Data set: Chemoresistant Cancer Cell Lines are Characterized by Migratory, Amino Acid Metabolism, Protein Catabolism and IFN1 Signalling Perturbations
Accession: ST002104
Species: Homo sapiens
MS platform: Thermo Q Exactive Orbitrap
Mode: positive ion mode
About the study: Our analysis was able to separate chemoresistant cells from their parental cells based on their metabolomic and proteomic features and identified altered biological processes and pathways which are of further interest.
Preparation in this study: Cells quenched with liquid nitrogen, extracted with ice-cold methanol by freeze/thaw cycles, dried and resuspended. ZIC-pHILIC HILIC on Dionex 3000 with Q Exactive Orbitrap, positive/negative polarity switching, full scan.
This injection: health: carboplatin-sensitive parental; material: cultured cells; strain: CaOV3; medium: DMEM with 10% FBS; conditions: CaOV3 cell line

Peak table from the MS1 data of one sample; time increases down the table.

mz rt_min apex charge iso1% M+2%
175.1192 18.74 1.3e6 - - -
212.8423 18.78 1.5e6 - - -
144.9977 18.78 1.2e6 - - -
144.9632 18.78 9.8e5 - - -
145.0043 18.80 1.2e6 - - -
215.0163 18.80 9.8e5 - - -
158.9125 18.81 1.0e6 - - -
185.0768 18.81 9.9e5 - - -
174.8865 18.83 4.8e6 - - -
310.8095 18.83 1.7e6 - - -
470.1444 18.83 1.1e6 - - -
841.7002 18.84 1.6e6 3 103 -
193.0346 18.84 9.8e5 - - -
325.8487 18.84 9.4e5 - - -
121.9663 18.86 4.0e6 - - -
153.9571 18.86 1.8e6 - - -
276.7277 18.86 1.8e6 - - -
144.9917 18.86 1.7e6 - - -
133.0279 18.86 1.6e6 - - -
268.9506 18.86 9.2e5 - - -
455.3495 18.87 2.0e6 1 17 -
145.9793 18.87 1.8e6 - - -
248.0216 18.87 1.1e6 - - -
309.1291 18.87 9.7e5 - - -
105.9537 18.89 5.3e6 - - -
349.2646 18.89 1.2e6 - - -
714.5574 18.90 9.2e5 - - -
228.1790 18.92 5.4e6 - - -
326.8437 18.92 5.2e6 1 11 -
415.7767 18.92 1.6e6 - - -
411.7800 18.92 1.2e6 - - -
192.0327 18.92 1.0e6 - - -
424.1020 18.94 4.8e6 1 21 6
262.0505 18.94 9.4e5 - - -
370.0128 18.95 2.3e6 - - -
841.6140 18.95 1.0e6 2 51 -
680.5140 18.97 4.4e6 - - -
128.0708 18.97 9.8e5 - - -
283.8184 18.97 9.3e5 - - -
471.3749 18.98 2.5e6 - - -
618.0731 18.98 1.4e6 - - -
344.0489 19.00 3.5e6 1 14 -
110.0714 19.01 1.3e6 - - -
372.0106 19.01 1.3e6 - - -
714.6435 19.03 1.1e6 - - -
413.7776 19.04 2.0e6 - - -
328.8418 19.06 9.6e5 - - -
206.1584 19.10 1.2e6 - - -
144.9727 19.12 1.3e6 - - -
696.5373 19.15 1.6e6 - - -
617.9468 19.15 1.5e6 - - -
599.4014 19.15 1.3e6 - - -
276.1957 19.16 1.0e6 - - -
160.9016 19.18 1.8e6 - - -
144.9604 19.19 1.0e6 - - -
145.0011 19.21 1.0e6 - - -
260.1968 19.22 2.6e6 1 13 -
146.1653 19.22 1.3e6 - - -
192.8876 19.24 3.1e6 - - -
194.8860 19.24 3.0e6 - - -
331.2540 19.27 1.2e6 - - -
681.5168 19.30 1.2e6 - - -
144.9941 19.32 1.8e6 - - -
145.0052 19.32 1.1e6 - - -
475.3258 19.36 1.7e6 1 29 -
351.2502 19.36 1.7e6 - - -
779.6082 19.38 1.7e6 - - -
841.7809 19.39 1.5e6 - - -
777.1067 19.39 1.2e6 - - -
714.9763 19.42 1.5e6 - - -
106.0864 19.42 1.1e6 - - -
711.9342 19.42 9.4e5 - - -
779.6993 19.47 1.2e6 - - -
714.5590 19.50 2.0e6 3 98 -
659.9021 19.50 1.7e6 - - -
659.9776 19.50 1.3e6 - - -
617.8230 19.50 1.1e6 - - -
841.9483 19.51 1.1e6 - - -
714.4755 19.53 2.0e6 3 110 -
612.6948 19.53 1.2e6 - - -
659.5930 19.53 9.8e5 - - -
779.4262 19.57 1.0e6 - - -
660.0555 19.57 9.8e5 - - -
714.7258 19.59 2.4e6 - - -
659.8252 19.59 2.2e6 - - -
612.6945 19.60 9.9e5 - - -
841.7841 19.62 9.9e5 - - -
777.1854 19.62 9.8e5 - - -
779.5172 19.67 1.0e6 - - -
842.2023 19.68 9.2e5 - - -
374.2365 19.70 2.4e6 - - -
659.7471 19.70 1.9e6 - - -
603.0240 19.70 1.4e6 1 21 -
618.9941 19.70 9.4e5 - - -
714.6426 19.71 2.8e6 - - -
405.0086 19.74 1.2e6 - - -
777.2595 19.74 1.0e6 - - -
618.0729 19.76 1.3e6 - - -
841.6974 19.79 1.4e6 - - -
711.9365 19.80 1.0e6 - - -
